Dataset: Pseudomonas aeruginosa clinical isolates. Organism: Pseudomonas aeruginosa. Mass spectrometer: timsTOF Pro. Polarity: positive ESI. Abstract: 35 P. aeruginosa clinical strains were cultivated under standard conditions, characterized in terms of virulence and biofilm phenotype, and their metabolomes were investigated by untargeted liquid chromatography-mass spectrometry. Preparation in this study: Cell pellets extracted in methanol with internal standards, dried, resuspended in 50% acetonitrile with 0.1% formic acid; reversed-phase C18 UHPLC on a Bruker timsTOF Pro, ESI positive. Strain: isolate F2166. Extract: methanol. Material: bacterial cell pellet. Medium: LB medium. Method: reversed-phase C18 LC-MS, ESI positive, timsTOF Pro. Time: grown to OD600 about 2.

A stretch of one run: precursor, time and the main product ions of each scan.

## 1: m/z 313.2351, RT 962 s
71.0861   112; 101.0054   73; 107.9694   73; 136.9225   88; 153.1267   148; 158.9041   91; 163.1488   109; 167.9168   97; 172.1105   136; 174.1271   139; 181.0261   82; 182.0859   88; 183.0629   85; 213.0522   82; 224.0661   79; 265.1438   91; 285.1012   197; 313.2336   999

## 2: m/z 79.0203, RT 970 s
46.9938   144; 48.9746   40; 58.9866   57; 60.4796   59; 61.0095   90; 62.0173   216; 62.9891   48; 63.0218   73; 63.9968   999; 64.9976   47; 79.0203   821

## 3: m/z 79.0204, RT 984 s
46.9947   88; 47.9653   63; 48.9729   114; 60.9731   49; 61.0094   222; 62.0172   183; 62.9888   123; 63.9972   999; 65.4783   90; 74.4837   95; 79.0209   821

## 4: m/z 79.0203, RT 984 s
46.9940   28; 60.4776   21; 60.9731   21; 61.0099   29; 62.0184   108; 62.9893   51; 63.9969   999; 69.4862   28; 79.0205   535

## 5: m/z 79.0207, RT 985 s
46.9945   125; 48.9735   67; 60.4800   38; 61.0098   137; 62.0186   131; 62.9901   77; 63.9969   999; 65.0001   39; 79.0203   573

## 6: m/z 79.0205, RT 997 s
46.9937   55; 48.9731   114; 55.9333   27; 61.0105   94; 62.0183   184; 63.9970   999; 67.9931   53; 79.0205   544

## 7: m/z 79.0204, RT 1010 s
46.9939   95; 48.9728   37; 58.9864   42; 61.0098   115; 62.0182   37; 62.9892   96; 63.9969   999; 67.9913   37; 79.0209   550

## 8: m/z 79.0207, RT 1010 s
48.9736   51; 61.0097   234; 62.0165   60; 63.9973   999; 65.0018   81; 65.4784   63; 67.9929   95; 77.0364   44; 79.0205   439

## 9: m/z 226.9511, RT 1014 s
55.0528   74; 90.9773   999; 95.0875   126; 102.9502   61; 118.9433   83; 124.1197   74; 125.0691   92; 135.1184   126; 142.9391   43; 153.0871   98; 168.9481   46; 169.9899   61; 194.0959   104

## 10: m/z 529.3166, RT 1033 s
53.0393   129; 59.0491   112; 90.9776   65; 91.0533   85; 97.0319   70; 133.0791   62; 134.9802   37; 170.0883   92; 217.0047   52; 229.1545   55; 253.9485   62; 270.0474   45; 278.8925   45; 290.1755   67; 326.8832   104; 357.1727   85; 374.0537   47; 529.3130   999

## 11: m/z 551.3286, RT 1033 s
57.0693   68; 93.0746   82; 103.0697   56; 111.0408   63; 117.0883   56; 121.0999   58; 133.0863   58; 156.0788   59; 176.0661   77; 177.1152   58; 206.1049   59; 260.0997   59; 348.8986   54; 362.1894   63; 376.1766   84; 435.2157   89; 535.3141   73; 551.3278   999

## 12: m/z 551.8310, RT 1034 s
58.0407   218; 70.0644   187; 71.0851   114; 80.9470   317; 89.0590   161; 118.9202   109; 183.0948   156; 214.1151   125; 285.0006   239; 292.9911   146; 296.0078   182; 326.1975   114; 339.0549   141; 339.2385   88; 375.1949   297; 466.6805   120; 505.2852   109; 551.8326   999

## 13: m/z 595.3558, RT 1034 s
71.0850   72; 73.0285   61; 89.0591   61; 114.8924   103; 119.0872   56; 126.0650   108; 141.0500   79; 144.0744   74; 156.0725   54; 164.9213   56; 268.9620   88; 269.1342   58; 276.9286   76; 316.9163   79; 393.2981   81; 488.9390   79; 499.3570   65; 595.3535   999

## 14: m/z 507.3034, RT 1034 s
85.0993   164; 89.0619   91; 93.0685   93; 133.0864   122; 155.1009   156; 158.9502   39; 166.0926   91; 225.1227   44; 231.9595   44; 247.2058   49; 248.2096   52; 259.9201   65; 309.1912   60; 372.1671   44; 507.3040   999

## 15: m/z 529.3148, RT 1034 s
71.0477   74; 71.0860   101; 84.0795   121; 136.9300   80; 144.0734   83; 147.0819   78; 158.0978   76; 167.0912   63; 197.1289   56; 287.1452   74; 365.1493   60; 419.2160   54; 463.2755   74; 465.7972   76; 475.2682   60; 480.5855   72; 498.3093   58; 529.3152   999

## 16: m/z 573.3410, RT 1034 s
89.0584   156; 96.9208   101; 98.0581   96; 121.0652   187; 124.0811   73; 132.9829   66; 135.0643   81; 136.0623   131; 137.0657   131; 177.1109   50; 226.9509   61; 285.1867   66; 350.2574   101; 380.9331   55; 489.9736   68; 505.1295   53; 508.2699   116; 573.3417   999

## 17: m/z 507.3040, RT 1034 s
69.0700   46; 72.0780   76; 73.0272   59; 81.0172   65; 86.0949   68; 86.1035   48; 89.0595   72; 121.0657   98; 124.9413   46; 133.0863   52; 155.0695   41; 208.9772   80; 210.1057   37; 214.1152   37; 257.8807   80; 273.2249   67; 371.1711   39; 507.3016   999

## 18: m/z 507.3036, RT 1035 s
84.0422   71; 89.0430   65; 117.0883   57; 121.0665   149; 127.1493   49; 133.0854   171; 144.0755   84; 164.9267   71; 210.1092   45; 214.1169   88; 248.2097   45; 267.1243   57; 371.1630   63; 372.1687   49; 391.1924   63; 436.2198   53; 507.3028   999

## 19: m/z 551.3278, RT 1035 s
71.0851   49; 89.0589   67; 106.0544   53; 107.0479   34; 112.0476   41; 185.1658   49; 189.1066   49; 230.1111   33; 247.2130   42; 248.2047   30; 271.1588   32; 359.2050   34; 436.9754   25; 447.2449   33; 517.3078   33; 518.3392   30; 549.3542   26; 551.3308   999

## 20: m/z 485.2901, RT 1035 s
57.0702   66; 67.0512   47; 71.0855   115; 80.0533   62; 84.0796   53; 89.0587   119; 98.0333   49; 121.0670   49; 122.0472   73; 136.0588   68; 140.0721   55; 156.9553   92; 163.1466   56; 174.1057   49; 175.0569   49; 285.9328   55; 326.2518   58; 485.2910   999

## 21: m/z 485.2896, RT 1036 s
89.0573   69; 114.0372   52; 124.0815   44; 127.0364   75; 131.0706   47; 140.9574   47; 165.0943   47; 173.1110   47; 177.1262   44; 183.0967   54; 186.0839   58; 189.1022   55; 215.0866   48; 287.1471   45; 295.1454   41; 410.3265   41; 422.7198   47; 485.2898   999

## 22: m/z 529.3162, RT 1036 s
57.0701   52; 64.9759   29; 71.0859   35; 80.0525   43; 85.0999   36; 89.0599   41; 97.1041   36; 99.0832   37; 122.0716   38; 132.0754   44; 142.9382   39; 144.0775   51; 146.0914   39; 170.0945   49; 177.1113   49; 196.1055   36; 283.2672   40; 529.3166   999

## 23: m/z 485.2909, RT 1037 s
45.0322   44; 71.0861   78; 90.9773   58; 91.0533   36; 96.9240   63; 121.0658   70; 123.0564   39; 126.0635   58; 132.0499   61; 133.0826   47; 136.0602   61; 163.1470   42; 171.0667   63; 202.9099   56; 330.8222   49; 361.0210   44; 375.1944   39; 485.2911   999

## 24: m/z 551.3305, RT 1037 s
89.0604   59; 90.9761   55; 96.9949   51; 102.0677   81; 121.0969   54; 130.0549   54; 136.9333   55; 144.0774   65; 191.0810   51; 199.0971   106; 259.1217   85; 278.8911   52; 403.9917   67; 428.8708   54; 451.1872   57; 486.2998   74; 523.2790   60; 551.3286   999

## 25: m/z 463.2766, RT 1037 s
45.0325   113; 67.0518   100; 71.0858   92; 73.0273   131; 112.0492   89; 119.0854   92; 128.0452   63; 133.0858   76; 133.1043   108; 136.9296   129; 163.1387   87; 191.1442   76; 209.1158   95; 228.1756   68; 243.1211   63; 252.1293   68; 385.2921   113; 463.2757   999

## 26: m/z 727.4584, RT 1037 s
67.0152   149; 80.9464   78; 155.0664   171; 171.0669   102; 186.0835   130; 193.0489   81; 216.9189   99; 258.9684   78; 262.9627   109; 287.1506   112; 293.8949   74; 303.1391   99; 315.1862   87; 318.9642   81; 329.1661   87; 348.9875   140; 473.2484   118; 727.4576   999

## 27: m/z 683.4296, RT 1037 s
70.0633   91; 87.9807   88; 90.9744   94; 142.0665   128; 156.0750   94; 185.1150   120; 199.0962   91; 210.9646   111; 229.1550   105; 261.1239   94; 331.1728   102; 362.3039   94; 369.2744   94; 485.3042   100; 529.3141   94; 595.0154   91; 597.3222   165; 683.4319   999

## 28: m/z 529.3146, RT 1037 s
89.0618   71; 122.9719   75; 136.0639   73; 173.0651   61; 184.9843   43; 191.0784   45; 261.1292   36; 266.8487   46; 275.1495   41; 292.2365   39; 293.2404   46; 297.0016   32; 330.0620   45; 431.2373   46; 444.2141   43; 478.2177   62; 507.2773   39; 529.3151   999

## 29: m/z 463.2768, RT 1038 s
73.0688   127; 87.0419   46; 89.0578   124; 110.0310   147; 112.0488   101; 127.1517   147; 132.9870   59; 247.2067   111; 248.1437   140; 271.1563   104; 291.2305   62; 359.2643   65; 385.2913   248; 392.2171   118; 414.7356   69; 463.2773   999

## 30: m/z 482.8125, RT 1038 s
80.9510   999; 85.0986   733; 106.0485   577; 113.0613   777; 133.0845   755; 142.9191   999; 163.1123   688; 171.1483   888; 179.1269   755; 208.9457   710; 255.1542   644; 289.2548   688; 291.2305   932; 313.2743   710; 328.2283   599; 340.2879   733; 439.2728   599; 451.2416   577
